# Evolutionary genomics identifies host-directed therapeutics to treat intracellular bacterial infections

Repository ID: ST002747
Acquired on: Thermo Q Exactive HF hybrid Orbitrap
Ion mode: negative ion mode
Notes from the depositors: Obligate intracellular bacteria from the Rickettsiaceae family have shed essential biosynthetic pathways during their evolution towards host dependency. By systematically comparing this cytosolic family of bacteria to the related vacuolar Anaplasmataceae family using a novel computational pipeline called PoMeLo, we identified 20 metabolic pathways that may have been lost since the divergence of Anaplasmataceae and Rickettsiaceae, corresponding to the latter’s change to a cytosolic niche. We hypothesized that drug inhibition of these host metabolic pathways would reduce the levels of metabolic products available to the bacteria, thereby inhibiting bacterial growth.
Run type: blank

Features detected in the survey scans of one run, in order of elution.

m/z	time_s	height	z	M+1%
245.947	3	1.8e5	-	-
231.931	3	2.7e5	-	-
273.979	4	6.5e4	-	-
259.963	4	1.5e5	-	-
367.244	21	6.9e4	-	-
394.263	22	8.0e4	-	-
233.103	23	9.3e4	-	-
229.072	23	8.8e4	-	-
331.140	24	2.0e5	-	-
243.104	24	2.1e5	-	-
229.108	24	2.1e5	-	-
342.944	24	2.9e5	-	-
243.124	24	2.3e5	-	-
227.092	24	1.9e5	-	-
269.140	25	2.5e5	-	-
241.217	25	2.2e5	-	-
651.523	25	2.2e5	-	-
250.145	25	2.5e5	-	-
417.211	25	2.2e5	-	-
227.129	25	2.1e5	-	-
299.150	25	1.9e5	-	-
679.554	25	1.8e5	-	-
239.129	25	1.4e5	-	-
419.192	26	2.9e5	-	-
426.982	26	2.7e5	-	-
232.975	27	2.7e5	-	-
229.144	27	1.8e5	-	-
333.280	27	6.9e4	-	-
398.987	27	1.5e5	-	-
433.171	27	1.0e5	-	-
546.963	27	1.0e5	-	-
329.249	27	8.8e4	-	-
398.291	27	7.7e4	-	-
329.161	28	2.3e5	-	-
345.155	28	2.2e5	-	-
405.177	28	2.2e5	-	-
371.171	28	1.2e5	-	-
477.234	28	1.1e5	-	-
477.197	28	9.8e4	-	-
507.244	28	8.9e4	-	-
273.967	28	2.7e5	-	-
361.151	28	2.6e5	-	-
241.108	28	2.1e5	-	-
315.145	28	1.8e5	-	-
257.103	28	1.8e5	-	-
357.192	28	1.6e5	-	-
417.177	28	1.6e5	-	-
453.234	28	1.5e5	-	-
391.161	28	1.5e5	-	-
341.160	28	1.3e5	-	-
461.203	28	1.2e5	-	-
331.176	28	1.2e5	-	-
387.203	28	1.1e5	-	-
311.150	28	1.0e5	-	-
495.006	28	1.0e5	-	-
301.129	28	1.0e5	-	-
385.187	28	1.0e5	-	-
479.213	28	9.5e4	-	-
469.229	28	9.4e4	-	-
492.991	28	8.9e4	-	-
389.146	28	8.6e4	-	-
503.250	28	8.4e4	-	-
443.192	28	8.1e4	-	-
321.156	28	8.1e4	-	-
489.234	28	7.7e4	-	-
345.016	28	7.2e4	-	-
303.145	28	7.1e4	-	-
391.197	28	2.3e5	-	-
403.197	28	2.2e5	-	-
343.140	28	2.2e5	-	-
271.119	28	2.0e5	-	-
375.166	28	2.0e5	-	-
359.171	28	1.9e5	-	-
379.198	28	1.8e5	-	-
347.135	28	1.8e5	-	-
413.003	28	1.7e5	-	-
387.166	28	1.7e5	-	-
329.124	28	1.5e5	-	-
373.150	28	1.5e5	-	-
431.192	28	1.4e5	-	-
327.145	28	1.4e5	-	-
248.973	28	1.4e5	-	-
317.124	28	1.2e5	-	-
396.971	28	1.2e5	-	-
421.208	28	1.1e5	-	-
285.171	28	1.0e5	-	-
313.166	28	1.0e5	-	-
560.978	28	9.5e4	-	-
283.118	28	9.0e4	-	-
377.182	28	8.4e4	-	-
379.161	28	7.5e4	-	-
518.967	28	7.3e4	-	-
389.182	29	2.0e5	-	-
241.144	29	1.8e5	-	-
347.171	29	1.5e5	-	-
357.155	29	1.5e5	-	-
349.150	29	1.5e5	-	-
281.139	29	1.2e5	-	-
385.150	29	1.2e5	-	-
464.959	29	1.1e5	-	-
355.176	29	8.7e4	-	-
325.166	29	7.1e4	-	-
399.202	29	6.6e4	-	-
371.135	29	6.6e4	-	-
421.942	29	1.6e5	-	-
313.129	29	1.3e5	-	-
301.166	29	1.3e5	-	-
316.984	29	1.3e5	-	-
445.208	29	1.1e5	-	-
410.987	29	1.1e5	-	-
283.155	29	1.0e5	-	-
329.233	29	9.8e4	-	-
255.160	29	9.4e4	-	-
271.155	29	8.8e4	-	-
287.150	29	8.5e4	-	-
437.240	29	8.1e4	-	-
333.192	29	8.0e4	-	-
255.124	29	8.0e4	-	-
314.969	29	7.7e4	-	-
451.218	29	7.3e4	-	-
409.208	29	7.0e4	-	-
331.000	29	1.7e5	-	-
335.135	29	1.1e5	-	-
327.181	29	9.9e4	-	-
363.203	29	8.0e4	-	-
636.522	29	7.4e4	-	-
256.192	29	1.7e5	-	-
363.166	29	1.4e5	-	-
449.239	29	1.2e5	-	-
259.155	29	1.0e5	-	-
257.034	29	9.5e4	-	-
325.202	29	8.7e4	-	-
410.167	29	7.9e4	-	-
413.218	29	7.8e4	-	-
243.124	29	7.2e4	-	-
297.135	29	7.2e4	-	-
342.944	29	1.3e5	-	-
371.207	29	8.3e4	-	-
394.135	29	7.2e4	-	-
459.187	29	6.8e4	-	-
369.155	29	6.4e4	-	-
491.250	30	8.2e4	-	-
367.358	30	6.7e4	-	-
343.213	30	1.9e5	-	-
405.213	30	8.6e4	-	-
378.141	30	8.6e4	-	-
463.328	30	6.9e4	-	-
426.968	30	2.1e5	-	-
361.187	30	8.0e4	-	-
327.218	30	1.3e5	-	-
399.239	30	8.3e4	-	-
246.981	30	7.3e4	-	-
257.176	31	1.9e5	-	-
424.183	31	7.2e4	-	-
299.186	31	2.2e5	-	-
434.167	31	1.0e5	-	-
448.182	31	9.7e4	-	-
504.209	31	7.9e4	-	-
443.229	31	7.0e4	-	-
270.208	31	2.7e5	-	-
508.204	31	1.7e5	-	-
313.239	31	1.5e5	-	-
466.193	31	1.2e5	-	-
524.235	31	1.2e5	-	-
283.110	31	1.1e5	-	-
343.249	31	1.1e5	-	-
482.188	31	9.0e4	-	-
464.177	31	8.9e4	-	-
494.188	31	8.6e4	-	-
520.204	31	8.1e4	-	-
357.265	31	8.0e4	-	-
433.244	31	7.8e4	-	-
501.235	31	7.8e4	-	-
550.215	31	7.7e4	-	-
584.257	31	7.5e4	-	-
355.249	31	7.2e4	-	-
462.162	31	7.2e4	-	-
524.199	31	7.0e4	-	-
496.241	31	7.0e4	-	-
385.223	31	6.9e4	-	-
422.167	31	6.7e4	-	-
355.213	31	6.5e4	-	-
436.182	32	2.1e5	-	-
492.209	32	1.8e5	-	-
433.208	32	1.7e5	-	-
452.178	32	1.5e5	-	-
538.251	32	1.5e5	-	-
478.193	32	1.3e5	-	-
476.214	32	1.2e5	-	-
566.246	32	1.2e5	-	-
522.219	32	1.2e5	-	-
506.225	32	1.2e5	-	-
450.199	32	1.2e5	-	-
313.202	32	1.1e5	-	-
227.165	32	9.2e4	-	-
496.204	32	8.6e4	-	-
564.230	32	8.4e4	-	-
536.272	32	8.1e4	-	-
422.204	32	7.8e4	-	-
626.304	32	7.8e4	-	-
506.188	32	7.7e4	-	-
594.278	32	7.6e4	-	-
297.207	32	7.4e4	-	-
480.245	32	7.4e4	-	-
518.225	32	7.2e4	-	-
634.506	32	6.8e4	-	-
383.244	32	6.6e4	-	-
457.208	32	6.5e4	-	-
554.282	32	6.4e4	-	-
373.187	32	2.4e5	1	21
510.219	32	1.8e5	-	-
447.224	32	1.6e5	-	-
315.137	32	1.3e5	-	-
356.171	32	1.2e5	-	-
429.213	32	1.0e5	-	-
552.230	32	9.6e4	-	-
462.199	32	9.2e4	-	-
438.198	32	9.0e4	-	-
420.151	32	8.8e4	-	-
538.215	32	8.5e4	-	-
476.178	32	7.7e4	-	-
612.289	32	7.1e4	-	-
540.230	32	6.6e4	-	-
485.239	32	6.5e4	-	-
271.192	32	2.0e5	1	21
550.251	32	1.4e5	-	-
498.220	32	1.4e5	1	24
450.162	32	1.2e5	-	-
536.235	32	1.1e5	-	-
508.240	32	8.8e4	-	-
473.239	32	8.4e4	-	-
359.148	32	7.6e4	-	-
475.255	32	7.5e4	-	-
520.241	32	7.5e4	-	-
301.202	32	7.4e4	-	-
432.187	32	7.0e4	-	-
434.203	32	7.0e4	-	-
474.199	32	6.9e4	-	-
494.225	32	1.9e5	-	-
480.209	32	1.2e5	-	-
341.197	32	1.1e5	-	-
357.228	32	1.0e5	-	-
554.246	32	9.5e4	-	-
534.220	32	9.3e4	-	-
665.537	32	7.7e4	-	-
378.153	32	6.8e4	-	-
466.230	32	6.6e4	-	-
570.241	32	6.6e4	-	-
269.176	33	1.6e5	-	-
287.186	33	1.5e5	-	-
534.256	33	1.1e5	-	-
568.261	33	1.0e5	-	-
572.257	33	9.9e4	-	-
420.187	33	9.7e4	-	-
490.194	33	9.4e4	-	-
399.275	33	8.5e4	-	-
409.164	33	7.8e4	-	-
353.198	33	7.3e4	-	-
512.235	33	7.0e4	-	-
509.260	33	7.0e4	-	-
297.959	33	6.7e4	-	-
325.238	33	6.6e4	-	-
311.187	33	1.3e5	-	-
624.289	33	9.5e4	-	-
548.236	33	9.4e4	-	-
610.272	33	7.5e4	-	-
564.267	33	6.7e4	-	-
431.229	33	1.5e5	-	-
325.184	33	1.3e5	-	-
556.261	33	1.3e5	1	33
229.181	33	1.0e5	-	-
505.266	33	9.3e4	-	-
522.256	33	8.7e4	-	-
490.231	33	7.1e4	-	-
223.133	33	6.7e4	-	-
464.214	33	9.9e4	-	-
415.234	33	9.3e4	-	-
487.255	33	6.6e4	-	-
435.224	33	1.4e5	-	-
493.266	33	1.2e5	-	-
401.218	33	7.9e4	-	-
224.165	33	6.9e4	-	-
552.267	34	1.2e5	-	-
327.254	34	9.5e4	-	-
323.186	34	8.2e4	-	-
478.230	34	8.6e4	-	-
293.143	34	9.3e4	-	-
362.172	34	7.7e4	-	-
419.229	34	1.3e5	-	-
482.225	34	1.2e5	1	35
371.244	34	9.0e4	-	-
249.150	35	1.6e5	-	-
551.308	35	6.5e4	-	-
489.271	35	9.0e4	-	-
317.139	35	8.2e4	-	-
285.207	36	1.7e5	-	-
477.271	36	1.4e5	-	-
283.191	36	1.3e5	1	29
540.267	36	1.0e5	-	-
636.521	36	6.6e4	-	-
457.245	36	8.1e4	-	-
413.291	36	7.6e4	-	-
239.165	37	9.5e4	-	-
503.271	37	7.5e4	-	-
441.322	37	7.1e4	-	-
407.253	37	1.5e5	-	-
241.181	37	1.3e5	-	-
243.196	37	1.1e5	-	-
461.276	37	7.5e4	-	-
453.259	37	2.3e5	-	-
377.239	37	1.4e5	-	-
424.243	37	1.0e5	-	-
403.234	37	7.7e4	-	-
421.269	37	2.6e5	-	-
301.790	37	1.3e5	-	-
454.262	37	1.3e5	-	-
439.191	37	1.1e5	-	-
287.223	37	8.9e4	-	-
423.298	37	8.3e4	-	-
425.291	37	7.5e4	-	-
232.965	37	7.2e4	-	-
291.008	37	7.2e4	-	-
625.506	37	6.6e4	-	-
397.224	37	1.1e5	-	-
423.275	37	7.5e4	-	-
283.256	37	7.4e4	-	-
244.064	37	7.1e4	-	-
489.255	37	7.1e4	-	-
299.081	38	1.4e5	-	-
376.245	38	1.1e5	-	-
461.240	38	7.0e4	-	-
234.976	38	8.0e4	-	-
311.223	38	2.1e5	1	24
327.233	38	1.6e5	-	-
385.260	38	9.8e4	-	-
341.233	39	1.9e5	-	-
223.028	39	1.4e5	-	-
239.060	39	1.3e5	-	-
299.223	40	9.4e4	-	-
359.184	40	7.2e4	-	-
355.286	41	7.5e4	-	-
333.135	41	7.7e4	-	-
350.126	42	2.2e5	-	-
255.197	42	8.8e4	-	-
309.207	42	1.9e5	1	22
347.151	42	1.3e5	1	28
373.260	42	6.8e4	-	-
379.156	42	1.1e5	-	-
313.097	43	1.8e5	-	-
439.307	43	9.7e4	1	34
399.007	43	8.2e4	-	-
299.149	43	7.2e4	-	-
298.156	43	2.8e5	-	-
382.131	43	6.5e4	-	-
329.233	43	1.2e5	1	30
562.957	44	6.6e4	-	-
315.254	47	9.1e4	-	-
421.156	47	8.4e4	-	-
445.200	47	8.2e4	-	-
448.174	48	1.2e5	-	-
267.197	48	1.9e5	-	-
271.228	49	2.4e5	1	20
279.164	50	9.5e4	-	-
301.793	50	7.4e4	-	-
325.238	50	7.5e4	-	-
313.165	50	1.8e5	-	-
393.172	51	2.1e5	-	-
369.127	51	7.0e4	-	-
379.156	51	1.3e5	-	-
475.175	51	6.5e4	-	-
396.146	51	1.6e5	1	26
603.402	55	6.5e4	-	-
293.212	56	1.1e5	-	-
313.079	57	8.0e4	-	-
536.444	59	1.0e5	-	-
327.254	59	6.8e4	-	-
421.227	59	1.3e5	-	-
383.281	60	1.1e5	-	-
410.162	60	1.3e5	-	-
378.156	60	6.6e4	-	-
407.187	60	1.8e5	1	25
299.223	61	1.4e5	1	34
393.172	61	1.0e5	-	-
397.227	61	2.0e5	-	-
355.286	62	6.8e4	-	-
441.253	64	8.1e4	-	-
371.280	67	1.0e5	-	-
295.228	69	2.8e5	-	-
483.355	71	1.2e5	-	-
313.239	71	8.4e4	-	-
325.239	71	2.0e5	1	21
299.259	74	2.3e5	-	-
421.203	74	9.1e4	-	-
407.188	74	8.1e4	-	-
307.195	75	6.7e4	-	-
424.178	75	7.1e4	-	-
337.206	77	2.5e5	1	20
298.247	77	9.5e4	-	-
501.135	77	6.9e4	-	-
666.061	79	1.6e5	-	-
